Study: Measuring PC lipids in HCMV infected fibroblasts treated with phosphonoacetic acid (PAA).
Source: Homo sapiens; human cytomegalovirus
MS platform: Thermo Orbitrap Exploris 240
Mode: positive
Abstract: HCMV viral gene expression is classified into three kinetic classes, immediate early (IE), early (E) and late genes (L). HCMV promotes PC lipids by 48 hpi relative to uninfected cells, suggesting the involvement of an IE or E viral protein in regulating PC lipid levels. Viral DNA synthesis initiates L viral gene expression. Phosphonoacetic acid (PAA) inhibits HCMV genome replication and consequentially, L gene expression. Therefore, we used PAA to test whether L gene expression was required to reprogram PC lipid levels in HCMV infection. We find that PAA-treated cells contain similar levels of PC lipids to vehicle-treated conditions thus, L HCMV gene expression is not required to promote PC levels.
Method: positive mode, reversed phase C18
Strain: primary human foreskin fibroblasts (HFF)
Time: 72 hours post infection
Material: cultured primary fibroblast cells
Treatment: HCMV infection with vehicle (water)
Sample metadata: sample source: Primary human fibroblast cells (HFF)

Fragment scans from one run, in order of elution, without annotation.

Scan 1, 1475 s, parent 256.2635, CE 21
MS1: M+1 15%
88.095 1
106.867 2
128.078 1
194.010 11
201.811 2
202.069 1
203.085 10
256.264 100

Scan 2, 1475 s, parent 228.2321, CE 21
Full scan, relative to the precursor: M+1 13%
52.921 6
75.980 7
126.929 6
221.819 5
228.232 100

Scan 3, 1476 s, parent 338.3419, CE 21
53.032 17
85.881 15
243.254 17
256.263 19
281.147 17
338.342 100

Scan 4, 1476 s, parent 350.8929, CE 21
58.068 17
79.869 18
90.977 19
113.148 20
146.945 14
167.154 17
194.079 16
203.086 100
324.699 15
350.893 21

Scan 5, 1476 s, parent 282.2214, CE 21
73.057 14
93.046 16
165.976 17
191.139 13
203.085 100
239.268 15
253.129 13
282.222 66

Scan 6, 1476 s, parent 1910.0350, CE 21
288.626 75
1061.177 86
1805.748 100

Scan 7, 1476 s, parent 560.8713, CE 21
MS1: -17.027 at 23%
158.964 100
167.839 63
383.189 69
537.123 59

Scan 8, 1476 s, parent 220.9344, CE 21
78.029 15
90.977 68
91.018 16
152.805 17
203.085 100
220.935 20

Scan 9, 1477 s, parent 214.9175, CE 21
154.159 32
158.027 16
203.085 100

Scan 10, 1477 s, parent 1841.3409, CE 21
152.441 60
154.230 62
163.538 61
172.806 60
174.949 62
193.690 65
202.090 100
253.591 67
277.236 70
1095.324 66
1221.285 63

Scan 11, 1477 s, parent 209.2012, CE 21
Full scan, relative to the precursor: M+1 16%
143.115 2
209.201 100

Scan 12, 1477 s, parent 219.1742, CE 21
62.908 6
136.157 6
185.991 6
203.085 38
219.174 100

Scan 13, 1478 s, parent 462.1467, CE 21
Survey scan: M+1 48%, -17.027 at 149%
62.035 18
71.916 18
203.085 100
302.031 19
439.752 17

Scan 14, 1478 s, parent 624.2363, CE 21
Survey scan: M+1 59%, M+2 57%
85.925 27
97.863 30
167.150 31
221.084 68
225.086 29
228.755 30
239.095 37
429.769 35
607.209 45
624.235 100

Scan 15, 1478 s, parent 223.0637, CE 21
104.026 17
149.024 28
202.078 100
223.064 82

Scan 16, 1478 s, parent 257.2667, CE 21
52.926 7
65.988 8
97.876 8
198.150 8
202.078 40
227.255 7
257.267 100

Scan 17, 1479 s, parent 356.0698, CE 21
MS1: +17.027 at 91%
61.991 23
66.080 18
71.056 20
117.982 28
137.087 19
202.078 100
208.145 23
212.016 20
222.081 21
356.071 77

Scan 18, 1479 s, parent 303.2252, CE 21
96.001 15
102.128 65
147.132 15
202.077 100
212.060 17

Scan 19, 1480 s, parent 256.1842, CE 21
85.881 2
141.113 2
154.065 2
160.915 2
189.844 1
194.009 17
202.078 10
205.980 2
256.184 100

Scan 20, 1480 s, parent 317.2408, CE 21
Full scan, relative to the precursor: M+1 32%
86.973 18
102.128 59
202.078 100

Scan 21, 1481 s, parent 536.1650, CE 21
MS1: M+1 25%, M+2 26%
152.954 7
156.976 7
203.085 100
264.785 9
299.063 13
299.109 9
343.402 8
357.834 10
377.059 9
499.989 8
536.166 26

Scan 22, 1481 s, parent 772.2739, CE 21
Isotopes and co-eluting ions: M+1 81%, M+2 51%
92.999 50
241.096 57
504.464 63
772.275 100

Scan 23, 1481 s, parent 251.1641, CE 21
98.984 19
223.076 20
251.164 100

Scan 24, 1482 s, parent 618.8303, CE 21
70.557 86
93.812 98
96.601 90
109.402 95
163.443 100
180.919 98

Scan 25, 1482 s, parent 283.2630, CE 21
108.016 73
173.219 67
283.263 100

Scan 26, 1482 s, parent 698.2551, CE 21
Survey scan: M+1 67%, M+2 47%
166.884 10
203.085 100
221.085 21
225.043 17
239.095 19
261.763 9
295.103 32
313.111 10
353.431 10
369.124 21
462.213 11
472.425 9
690.410 11
698.254 66

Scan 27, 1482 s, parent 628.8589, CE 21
158.964 24
203.085 100
288.686 12
392.038 12
492.885 14

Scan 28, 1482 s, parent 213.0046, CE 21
53.928 81
65.033 97
95.930 85
117.141 82
140.143 100
163.960 80

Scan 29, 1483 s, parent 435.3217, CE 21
83.109 82
98.052 83
108.039 100
213.833 89
418.303 89

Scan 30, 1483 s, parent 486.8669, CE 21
103.922 14
142.052 14
158.965 18
203.086 100
350.892 15
486.867 38
